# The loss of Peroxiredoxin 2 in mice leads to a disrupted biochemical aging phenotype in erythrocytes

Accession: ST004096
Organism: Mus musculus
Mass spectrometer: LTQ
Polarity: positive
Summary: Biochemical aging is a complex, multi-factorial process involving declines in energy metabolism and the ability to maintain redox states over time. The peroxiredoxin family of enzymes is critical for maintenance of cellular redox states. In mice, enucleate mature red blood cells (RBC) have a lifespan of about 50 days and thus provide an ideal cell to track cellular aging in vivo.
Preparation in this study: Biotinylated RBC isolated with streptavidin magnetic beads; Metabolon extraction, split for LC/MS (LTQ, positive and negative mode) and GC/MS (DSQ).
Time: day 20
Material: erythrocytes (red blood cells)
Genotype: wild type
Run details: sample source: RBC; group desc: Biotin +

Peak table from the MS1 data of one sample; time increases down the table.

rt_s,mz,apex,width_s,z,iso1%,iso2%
373,317.1,2.9e4,7,-,-,-
373,377.3,2.6e4,12,-,-,-
373,471.4,2.6e4,5,-,-,-
373,868.5,2.4e4,3,-,-,-
373,502.2,2.4e4,2,-,-,-
373,343.1,2.3e4,5,-,-,-
373,781.8,2.3e4,3,-,-,-
373,481.4,2.2e4,2,-,-,-
373,628.4,1.9e4,4,-,-,-
373,888.4,1.6e4,2,-,-,-
373,263.6,1.4e4,2,-,-,-
373,493.4,1.3e4,4,-,-,-
373,712.9,1.3e4,3,-,-,-
373,890.4,3.8e4,7,-,-,-
373,852.6,3.6e4,3,-,-,-
373,533.4,3.2e4,8,-,-,-
373,220.9,2.9e4,9,-,-,-
373,345.2,2.9e4,6,-,-,-
373,561.2,2.7e4,3,-,-,-
373,477.5,2.3e4,3,-,-,-
373,491.3,2.1e4,11,-,-,-
373,373.4,1.9e4,5,-,-,-
373,262.4,1.9e4,6,-,-,-
373,633.3,1.8e4,4,-,-,-
373,722.9,1.7e4,3,-,-,-
373,892.2,1.5e4,2,-,-,-
373,596.5,1.2e4,4,-,-,-
373,834.3,8.0e4,3,-,-,-
373,832.5,5.7e4,4,-,-,-
373,505.5,5.1e4,2,-,-,-
373,439.3,4.5e4,6,-,-,-
373,212.1,4.3e4,17,-,-,-
373,280.1,3.4e4,6,-,-,-
373,191.0,3.2e4,2,-,-,-
373,484.3,3.1e4,4,-,-,-
373,482.1,2.6e4,6,-,-,-
373,904.6,2.5e4,6,-,-,-
373,406.2,2.4e4,2,-,-,-
373,162.2,2.3e4,6,-,-,-
373,344.0,2.1e4,5,-,-,-
373,676.3,2.0e4,3,-,-,-
373,721.3,1.9e4,4,-,-,-
373,487.5,1.7e4,6,-,-,-
373,260.4,1.6e4,4,-,-,-
373,573.4,1.2e4,3,-,-,-
374,832.0,5.4e4,4,-,-,-
374,479.2,4.8e4,5,-,-,-
374,294.2,3.7e4,11,-,-,-
374,796.5,3.6e4,4,-,-,-
374,665.7,3.5e4,4,-,-,-
374,336.3,3.1e4,2,-,-,-
374,767.4,3.0e4,5,1,63,-
374,308.1,2.7e4,8,-,-,-
374,783.7,2.4e4,5,-,-,-
374,524.9,2.4e4,3,-,-,-
374,497.9,2.3e4,4,-,-,-
374,248.1,2.2e4,3,-,-,-
374,470.3,2.1e4,7,-,-,-
374,263.0,1.8e4,7,-,-,-
374,780.9,1.7e4,4,-,-,-
374,865.3,1.6e4,4,-,-,-
374,718.6,1.3e4,6,-,-,-
374,517.8,1.3e4,3,-,-,-
374,835.1,7.9e4,4,-,-,-
374,328.5,4.6e4,8,-,-,-
374,749.6,3.6e4,5,-,-,-
374,714.3,3.6e4,3,-,-,-
374,759.3,3.4e4,4,-,-,-
374,222.4,3.3e4,6,-,-,-
374,313.1,2.4e4,4,-,-,-
374,379.6,2.2e4,3,-,-,-
374,741.6,1.9e4,2,-,-,-
374,743.6,1.8e4,5,-,-,-
374,372.4,1.7e4,4,-,-,-
374,472.2,1.3e4,9,-,-,-
375,856.3,8.0e4,4,-,-,-
375,422.3,7.1e4,7,-,-,-
375,296.0,4.3e4,12,-,-,-
375,889.8,4.0e4,3,-,-,-
375,874.8,3.7e4,4,1,63,-
375,268.1,3.0e4,17,-,-,-
375,868.0,2.8e4,4,-,-,-
375,866.8,2.5e4,3,-,-,-
375,314.1,2.3e4,2,-,-,-
375,532.2,2.2e4,3,-,-,-
375,630.4,2.0e4,6,-,-,-
375,871.8,1.9e4,4,-,-,-
375,310.2,1.8e4,11,-,-,-
375,621.7,1.8e4,3,-,-,-
375,400.2,1.7e4,6,-,-,-
375,635.4,1.5e4,10,-,-,-
375,557.6,1.4e4,5,-,-,-
375,499.3,1.3e4,3,-,-,-
375,847.4,2.8e4,5,-,-,-
375,864.9,2.7e4,2,1,80,-
375,773.8,2.7e4,5,1,59,-
375,531.1,2.4e4,5,-,-,-
375,244.2,2.4e4,2,-,-,-
375,277.2,2.3e4,5,-,-,-
375,891.5,2.2e4,5,-,-,-
375,469.1,2.1e4,4,-,-,-
375,464.2,1.8e4,5,-,-,-
375,477.2,1.7e4,3,-,-,-
375,768.2,1.6e4,4,-,-,-
375,352.2,1.5e4,5,-,-,-
375,476.3,1.4e4,4,-,-,-
375,899.2,1.3e4,3,-,-,-
375,553.7,1.3e4,2,-,-,-
375,155.1,8.3e4,13,-,-,-
375,307.0,7.2e4,13,-,-,-
375,748.5,6.1e4,5,-,-,-
375,183.1,5.1e4,42,-,-,-
375,303.0,4.5e4,4,-,-,-
375,519.2,4.2e4,6,-,-,-
375,875.4,4.1e4,3,-,-,-
375,282.7,3.7e4,5,-,-,-
375,874.4,3.5e4,11,-,-,-
375,320.4,3.1e4,5,-,-,-
375,311.4,3.0e4,3,-,-,-
375,720.0,2.7e4,6,-,-,-
375,520.3,2.6e4,7,-,-,-
375,267.1,2.4e4,23,-,-,-
375,867.3,2.3e4,3,-,-,-
375,334.0,2.1e4,4,-,-,-
375,921.6,1.6e4,7,-,-,-
375,570.7,1.5e4,3,-,-,-
375,568.3,1.3e4,4,-,-,-
375,794.5,1.3e4,4,-,-,-
376,477.9,6.6e4,3,-,-,-
376,851.5,6.3e4,4,-,-,-
376,780.4,3.5e4,3,1,49,-
376,484.0,3.2e4,3,1,45,-
376,892.4,3.1e4,3,-,-,-
376,322.1,2.8e4,6,-,-,-
376,507.2,2.8e4,10,-,-,-
376,916.3,2.7e4,3,-,-,-
376,233.1,2.5e4,11,-,-,-
376,368.4,2.5e4,15,-,-,-
376,290.1,2.3e4,9,-,-,-
376,778.5,1.9e4,7,1,76,-
376,552.6,1.9e4,3,-,-,-
376,548.4,1.9e4,8,-,-,-
376,522.0,1.8e4,3,-,-,-
376,685.2,1.6e4,4,-,-,-
376,687.3,1.6e4,3,-,-,-
376,878.4,1.4e4,3,-,-,-
376,688.1,1.3e4,3,-,-,-
376,392.1,5.4e4,12,-,-,-
376,440.1,4.7e4,3,-,-,-
376,305.0,2.8e4,3,-,-,-
376,288.0,2.8e4,12,-,-,-
376,346.3,2.7e4,7,-,-,-
376,534.3,2.5e4,7,-,-,-
376,817.5,2.5e4,2,-,-,-
376,273.0,2.3e4,3,-,-,-
376,876.9,2.2e4,3,-,-,-
376,388.4,1.9e4,3,-,-,-
376,610.2,1.8e4,4,-,-,-
376,717.7,1.8e4,3,-,-,-
376,802.0,1.8e4,3,-,-,-
376,572.3,1.6e4,4,-,-,-
376,637.7,1.5e4,3,-,-,-
376,754.5,1.2e4,4,-,-,-
376,739.1,1.0e4,3,-,-,-
376,918.5,1.0e4,4,-,-,-
377,375.2,6.7e4,3,-,-,-
377,840.1,6.1e4,3,-,-,-
377,408.6,5.8e4,4,-,-,-
377,104.2,5.6e4,2,-,-,-
377,822.9,4.2e4,3,-,-,-
377,821.6,3.9e4,2,-,-,-
377,496.2,3.8e4,3,-,-,-
377,218.3,3.5e4,3,-,-,-
377,866.2,3.5e4,2,-,-,-
377,429.3,3.4e4,11,-,-,-
377,389.2,2.9e4,2,-,-,-
377,739.8,2.9e4,4,-,-,-
377,463.4,2.8e4,2,-,-,-
377,404.5,2.6e4,4,-,-,-
377,523.5,2.6e4,8,-,-,-
377,451.3,2.5e4,11,-,-,-
377,335.0,2.5e4,4,-,-,-
377,772.6,2.5e4,7,-,-,-
377,416.3,2.3e4,2,-,-,-
377,869.2,2.3e4,5,-,-,-
377,415.2,2.3e4,4,-,-,-
377,607.6,2.0e4,3,-,-,-
377,265.1,2.0e4,15,-,-,-
377,331.9,2.0e4,6,-,-,-
377,291.1,1.9e4,7,-,-,-
377,340.2,1.9e4,4,-,-,-
377,734.4,1.8e4,3,-,-,-
377,524.5,1.8e4,2,-,-,-
377,664.4,1.6e4,4,-,-,-
377,636.2,1.5e4,4,-,-,-
377,592.2,1.4e4,3,-,-,-
377,381.3,1.4e4,3,-,-,-
377,500.1,1.4e4,3,-,-,-
377,459.2,1.3e4,4,-,-,-
377,843.9,1.1e4,3,-,-,-
377,501.0,1.0e4,3,-,-,-
377,402.4,4.0e4,18,-,-,-
377,235.1,2.4e4,6,-,-,-
377,254.1,2.3e4,16,-,-,-
377,458.3,2.2e4,2,-,-,-
377,406.4,1.7e4,5,-,-,-
377,540.1,1.7e4,2,-,-,-
377,334.4,1.4e4,4,-,-,-
377,599.8,1.3e4,4,-,-,-
377,223.1,5.2e4,28,-,-,-
377,453.2,3.6e4,2,-,-,-
377,255.1,3.4e4,18,-,-,-
377,332.9,3.1e4,3,-,-,-
377,367.4,2.5e4,10,-,-,-
377,282.1,1.7e4,12,-,-,-
377,347.2,1.5e4,6,-,-,-
377,623.7,1.3e4,2,-,-,-
378,328.9,3.8e4,3,-,-,-
378,326.9,3.8e4,4,-,-,-
378,385.4,3.2e4,8,-,-,-
378,287.0,2.9e4,14,-,-,-
378,832.3,2.8e4,2,1,67,-
378,319.5,1.2e4,3,-,-,-
378,371.1,1.0e4,3,-,-,-
378,470.7,1.0e4,2,-,-,-
378,412.7,4.6e4,5,-,-,-
378,546.0,2.2e4,8,-,-,-
378,328.0,1.6e4,3,-,-,-
378,372.6,1.0e4,2,-,-,-
379,246.1,8.6e4,5,-,-,-
379,203.0,8.1e4,23,-,-,-
379,234.1,6.4e4,26,-,-,-
379,213.1,4.4e4,16,-,-,-
379,219.1,3.2e4,7,-,-,-
379,418.4,2.8e4,4,-,-,-
379,300.0,2.5e4,15,-,-,-
379,340.5,2.5e4,6,-,-,-
379,319.9,2.4e4,5,-,-,-
379,221.0,2.3e4,11,-,-,-
379,216.1,2.2e4,25,-,-,-
379,158.2,1.7e4,52,-,-,-
379,440.9,1.3e4,3,-,-,-
379,202.0,8.0e4,14,-,-,-
379,229.2,7.2e4,7,-,-,-
379,192.0,3.8e4,8,-,-,-
379,245.1,3.6e4,13,-,-,-
379,295.1,3.6e4,15,-,-,-
379,215.1,2.6e4,17,-,-,-
379,230.2,2.6e4,6,-,-,-
379,247.0,2.5e4,5,-,-,-
379,339.3,2.1e4,5,-,-,-
379,314.1,1.9e4,10,-,-,-
379,429.0,9.9e3,8,-,-,-
379,184.1,8.3e4,17,-,-,-
379,114.2,5.7e4,31,-,-,-
379,224.0,5.5e4,18,-,-,-
379,238.0,2.0e4,17,-,-,-
379,305.2,1.6e4,7,-,-,-
379,382.2,1.4e4,4,-,-,-
379,578.1,1.4e4,3,-,-,-
379,363.7,1.3e4,2,-,-,-
379,432.4,9.9e3,6,-,-,-
380,200.0,7.5e4,24,-,-,-
380,124.1,7.1e4,34,-,-,-
380,171.2,5.9e4,12,-,-,-
380,116.2,4.0e4,5,-,-,-
380,262.0,1.8e4,17,-,-,-
380,276.1,1.5e4,14,-,-,-
380,342.3,1.2e4,4,-,-,-
380,341.5,1.1e4,6,-,-,-
380,374.2,1.0e4,8,-,-,-
380,232.1,3.9e4,6,-,-,-
380,225.0,3.3e4,15,-,-,-
380,400.8,2.8e4,3,-,-,-
380,243.1,2.7e4,11,-,-,-
380,244.1,2.4e4,5,-,-,-
380,286.1,2.4e4,15,-,-,-
380,190.1,2.3e4,14,-,-,-
380,292.1,1.9e4,3,-,-,-
380,236.0,1.9e4,17,-,-,-
380,264.1,1.7e4,7,-,-,-
380,372.3,1.5e4,6,-,-,-
380,803.2,1.5e4,4,-,-,-
380,349.0,1.3e4,3,-,-,-
381,209.2,5.7e4,8,-,-,-
381,256.1,3.8e4,11,-,-,-
381,297.1,3.4e4,23,-,-,-
381,228.1,2.5e4,16,-,-,-
381,365.0,1.8e4,5,-,-,-
381,393.3,1.8e4,5,-,-,-
381,125.2,1.5e4,26,-,-,-
381,348.2,1.2e4,4,-,-,-
381,377.4,1.2e4,3,-,-,-
381,373.2,1.2e4,2,-,-,-
381,353.0,1.2e4,6,-,-,-
381,186.1,7.5e4,30,-,-,-
381,170.1,4.8e4,21,-,-,-
381,325.3,4.1e4,17,-,-,-
381,193.2,4.0e4,19,-,-,-
381,188.0,3.4e4,17,-,-,-
381,408.4,2.6e4,5,-,-,-
381,227.1,2.5e4,13,-,-,-
381,316.0,2.3e4,18,-,-,-
381,248.1,1.9e4,4,-,-,-
381,330.2,1.8e4,4,-,-,-
381,364.2,1.4e4,4,-,-,-
381,454.7,1.2e4,2,-,-,-
381,541.7,1.0e4,4,-,-,-
381,511.7,9.9e3,4,-,-,-
382,104.2,8.4e4,2,-,-,-
382,359.2,4.8e4,2,1,29,21
382,375.2,4.3e4,3,-,-,-
382,132.2,3.6e4,2,-,-,-
382,214.1,2.4e4,17,-,-,-
382,273.1,2.2e4,10,-,-,-
382,258.0,2.2e4,11,-,-,-
382,274.1,2.0e4,14,-,-,-
382,118.2,1.8e4,32,-,-,-
382,826.9,1.8e4,2,-,-,-
382,261.1,1.7e4,8,-,-,-
382,338.9,1.5e4,6,-,-,-
382,357.4,1.2e4,3,-,-,-
382,431.1,1.1e4,4,-,-,-
382,447.2,1.1e4,3,-,-,-
382,253.1,2.1e4,20,-,-,-
382,468.9,2.1e4,4,-,-,-
382,319.1,1.9e4,5,-,-,-
382,252.0,1.9e4,8,-,-,-
382,413.4,1.9e4,3,-,-,-
382,440.1,1.2e4,8,-,-,-
382,231.1,2.9e4,16,-,-,-
382,400.4,2.1e4,2,-,-,-
382,376.7,1.5e4,2,-,-,-
382,331.1,1.3e4,6,-,-,-
382,346.6,1.1e4,4,-,-,-
383,185.1,8.4e4,39,-,-,-
383,242.1,2.4e4,21,-,-,-
383,309.0,2.3e4,15,-,-,-
383,429.3,1.3e4,2,-,-,-
383,136.2,5.6e4,19,-,-,-
383,162.1,2.9e4,28,-,-,-
383,317.9,1.5e4,6,-,-,-
383,606.6,1.0e4,2,-,-,-
383,285.1,2.8e4,15,-,-,-
383,804.3,2.4e4,5,-,-,-
383,405.5,1.1e4,8,-,-,-
383,807.4,1.0e4,3,-,-,-
384,526.1,4.8e4,9,-,-,-
384,222.0,2.4e4,30,-,-,-
384,363.8,1.9e4,4,-,-,-
384,160.1,1.8e4,18,-,-,-
384,250.1,1.7e4,10,-,-,-
384,340.0,1.1e4,3,-,-,-
384,412.2,4.5e4,4,-,-,-
384,134.2,2.4e4,23,-,-,-
384,404.1,1.1e4,4,-,-,-
385,298.0,3.8e4,15,-,-,-
385,312.0,2.0e4,8,-,-,-
385,453.6,1.6e4,2,-,-,-
385,319.9,1.1e4,5,-,-,-
385,210.9,4.1e4,22,-,-,-
385,140.2,1.6e4,17,-,-,-
385,540.1,1.4e4,7,-,-,-
385,368.4,1.3e4,3,-,-,-
385,428.1,1.3e4,4,-,-,-
385,363.2,1.2e4,15,-,-,-
385,495.5,1.1e4,3,-,-,-
385,411.3,8.1e4,4,-,-,-
385,375.4,1.8e4,6,-,-,-
385,309.9,1.7e4,10,-,-,-
385,377.6,1.1e4,4,-,-,-
386,299.0,3.3e4,14,-,-,-
386,370.3,2.0e4,6,-,-,-
386,411.7,6.5e4,9,-,-,-
386,409.4,2.7e4,1,-,-,-
387,257.1,2.9e4,18,-,-,-
387,313.0,2.4e4,10,-,-,-
387,317.1,1.1e4,7,-,-,-
387,376.3,1.1e4,9,-,-,-
388,259.8,4.9e4,16,-,-,-
388,237.1,1.9e4,13,-,-,-
388,243.1,1.8e4,6,-,-,-
388,805.1,2.6e4,4,-,-,-
389,410.8,3.4e4,5,-,-,-
389,482.8,1.7e4,24,-,-,-
390,217.1,3.8e4,49,-,-,-
390,156.2,1.7e4,17,-,-,-
390,467.9,1.1e4,7,-,-,-
391,126.2,1.8e4,11,-,-,-
392,123.1,6.9e4,6,-,-,-
392,260.8,1.0e4,6,-,-,-
395,805.1,2.6e4,5,-,-,-
396,419.2,1.1e4,12,-,-,-
397,408.9,1.2e4,8,-,-,-
398,409.8,1.8e4,4,-,-,-
399,209.2,2.9e4,18,-,-,-
400,412.2,1.3e4,6,-,-,-
401,129.2,7.9e4,2,-,-,-
401,116.1,4.7e4,2,-,-,-
401,115.1,4.5e4,3,-,-,-
